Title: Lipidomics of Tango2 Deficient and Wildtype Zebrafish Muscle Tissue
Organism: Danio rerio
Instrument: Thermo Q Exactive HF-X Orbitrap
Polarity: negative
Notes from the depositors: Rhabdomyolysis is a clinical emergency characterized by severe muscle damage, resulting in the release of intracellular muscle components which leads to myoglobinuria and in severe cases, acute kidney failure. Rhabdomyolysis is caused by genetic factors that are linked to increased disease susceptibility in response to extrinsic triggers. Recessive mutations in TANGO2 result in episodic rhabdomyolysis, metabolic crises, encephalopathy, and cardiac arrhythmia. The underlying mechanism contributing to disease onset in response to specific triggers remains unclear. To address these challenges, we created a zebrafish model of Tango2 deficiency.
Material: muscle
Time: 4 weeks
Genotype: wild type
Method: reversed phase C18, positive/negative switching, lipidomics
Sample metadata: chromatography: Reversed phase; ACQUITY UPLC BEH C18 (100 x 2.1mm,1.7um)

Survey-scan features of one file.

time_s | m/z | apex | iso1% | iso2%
398 | 394.9946 | 1.8e5 | - | -
398 | 375.0063 | 1.4e5 | - | -
398 | 322.9934 | 1.4e5 | - | -
399 | 538.4129 | 1.2e6 | 38 | -
399 | 699.2548 | 9.4e5 | 52 | 90
399 | 862.6320 | 6.8e5 | - | -
399 | 201.8347 | 2.2e5 | - | -
399 | 324.9905 | 2.1e5 | - | -
399 | 960.5989 | 2.1e5 | - | -
399 | 282.9999 | 1.7e5 | - | -
399 | 248.9732 | 1.6e5 | - | -
401 | 703.2504 | 3.4e5 | - | -
401 | 323.0119 | 1.6e5 | - | -
402 | 430.0910 | 1.2e6 | 25 | 81
402 | 434.0839 | 3.4e5 | - | -
402 | 715.6133 | 2.0e5 | - | -
402 | 456.1325 | 1.5e5 | - | -
403 | 321.8140 | 3.0e5 | - | -
403 | 361.0091 | 2.4e5 | - | -
403 | 539.0313 | 2.1e5 | - | -
403 | 219.8917 | 1.6e5 | - | -
405 | 405.0157 | 2.0e5 | - | -
405 | 248.9955 | 1.9e5 | - | -
405 | 610.2060 | 1.9e5 | - | -
405 | 415.0016 | 1.4e5 | - | -
406 | 818.5011 | 4.5e5 | 48 | -
406 | 920.1666 | 3.0e5 | - | -
406 | 560.0418 | 2.2e5 | - | -
406 | 680.0282 | 2.1e5 | - | -
406 | 737.5832 | 2.1e5 | - | -
406 | 204.9400 | 1.8e5 | - | -
408 | 862.6069 | 1.0e6 | 44 | -
408 | 509.3313 | 5.6e5 | - | -
408 | 301.6738 | 4.3e5 | - | -
408 | 217.8498 | 2.5e5 | - | -
408 | 436.0275 | 2.4e5 | - | -
408 | 217.8654 | 2.3e5 | - | -
408 | 854.5952 | 2.0e5 | - | -
408 | 209.8335 | 2.0e5 | - | -
408 | 456.1062 | 2.0e5 | - | -
